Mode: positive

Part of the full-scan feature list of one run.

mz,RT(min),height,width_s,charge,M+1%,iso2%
141.982,11.57,1.5e1,2,-,-,-
101.071,11.57,1.3e1,9,-,-,-
111.980,11.57,1.1e1,4,-,-,-
497.301,11.58,1.6e1,6,-,-,-
115.963,11.58,2.5e1,21,-,-,-
145.954,11.58,1.3e1,6,-,-,-
571.235,11.58,1.1e1,10,-,-,-
139.991,11.59,3.3e1,6,-,-,-
140.961,11.59,1.0e1,4,-,-,-
532.347,11.60,2.2e1,2,-,-,-
539.305,11.61,1.1e1,4,-,-,-
635.192,11.62,1.7e1,7,-,-,-
186.954,11.63,2.7e1,6,-,-,-
117.956,11.63,1.4e1,6,-,-,-
112.955,11.64,1.1e1,5,-,-,-
532.340,11.66,1.6e1,3,-,-,-
568.219,11.66,1.0e1,2,-,-,-
101.069,11.67,1.3e1,12,-,-,-
169.973,11.70,1.1e1,6,-,-,-
141.959,11.71,3.9e1,9,-,-,-
165.989,11.71,1.5e1,8,-,-,-
619.290,11.72,1.9e1,5,-,-,-
143.962,11.73,2.7e1,9,-,-,-
145.950,11.74,1.2e1,4,-,-,-
337.274,11.76,4.5e1,6,-,-,-
597.299,11.76,2.3e1,4,-,-,-
101.506,11.78,1.1e1,2,-,-,-
143.961,11.80,3.3e1,5,-,-,-
137.962,11.80,1.1e1,5,-,-,-
112.962,11.80,9.1e0,5,-,-,-
140.991,11.80,1.8e1,3,-,-,-
165.988,11.81,1.4e1,3,-,-,-
141.960,11.84,3.4e1,3,-,-,-
496.332,11.85,3.0e1,10,-,-,-
145.956,11.88,1.4e1,4,-,-,-
143.958,11.90,2.9e1,5,-,-,-
140.994,11.91,2.2e1,6,-,-,-
186.988,11.91,1.6e1,9,-,-,-
114.012,11.91,9.1e0,5,-,-,-
489.257,11.92,4.5e1,6,-,-,-
113.014,11.94,1.9e1,56,-,-,-
130.969,11.94,1.4e1,6,-,-,-
128.951,11.95,2.7e1,41,-,-,-
507.265,11.95,2.4e1,7,-,-,-
471.249,11.95,2.2e1,5,-,-,-
143.961,11.96,3.0e1,10,-,-,-
141.984,11.96,2.3e1,8,-,-,-
529.258,11.96,1.8e1,4,-,-,-
111.516,11.97,3.4e1,5,-,-,-
184.984,11.97,3.3e1,10,-,-,-
101.069,11.97,1.3e1,10,-,-,-
140.964,11.97,1.2e1,4,-,-,-
112.516,11.98,2.2e1,21,-,-,-
115.962,12.01,3.3e1,7,-,-,-
401.282,12.02,2.4e1,3,-,-,-
145.958,12.02,1.4e1,9,-,-,-
130.966,12.02,2.3e1,6,-,-,-
140.998,12.02,1.9e1,8,-,-,-
182.969,12.03,2.5e1,4,-,-,-
243.888,12.03,1.3e1,2,-,-,-
142.988,12.03,1.2e1,7,-,-,-
335.268,12.04,3.5e1,5,-,-,-
401.288,12.04,3.2e1,5,-,-,-
357.259,12.05,3.9e1,8,-,-,-
184.986,12.05,3.3e1,6,-,-,-
112.960,12.06,1.2e1,4,-,-,-
114.966,12.06,1.0e1,3,-,-,-
158.962,12.08,4.8e1,16,-,-,-
154.976,12.08,2.1e1,5,-,-,-
433.225,12.08,1.1e1,8,-,-,-
186.955,12.08,1.9e1,6,-,-,-
137.962,12.09,1.1e1,8,-,-,-
113.964,12.10,3.4e1,15,-,-,-
143.957,12.10,3.0e1,4,-,-,-
100.012,12.11,1.1e1,5,-,-,-
277.177,12.12,4.2e1,5,-,-,-
111.977,12.12,1.3e1,5,-,-,-
455.293,12.13,1.4e1,4,-,-,-
139.989,12.14,4.6e1,23,-,-,-
277.181,12.14,3.0e1,4,-,-,-
154.982,12.17,1.5e1,3,-,-,-
169.977,12.17,1.0e1,3,-,-,-
579.289,12.18,3.5e1,9,-,-,-
165.988,12.18,1.4e1,7,-,-,-
433.234,12.19,9.1e0,6,-,-,-
110.017,12.19,3.2e1,51,-,-,-
241.883,12.20,2.2e1,3,-,-,-
243.886,12.22,1.2e1,5,-,-,-
158.000,12.22,9.1e0,7,-,-,-
361.230,12.23,3.7e1,4,-,-,-
370.293,12.23,1.2e1,5,-,-,-
337.271,12.23,1.0e1,6,-,-,-
182.964,12.25,2.3e1,4,-,-,-
156.986,12.26,1.3e1,4,-,-,-
141.958,12.27,3.4e1,14,-,-,-
184.987,12.27,2.9e1,7,-,-,-
117.962,12.30,1.0e1,4,-,-,-
156.992,12.30,1.4e1,3,-,-,-
130.964,12.30,1.4e1,3,-,-,-
101.069,12.30,1.4e1,6,-,-,-
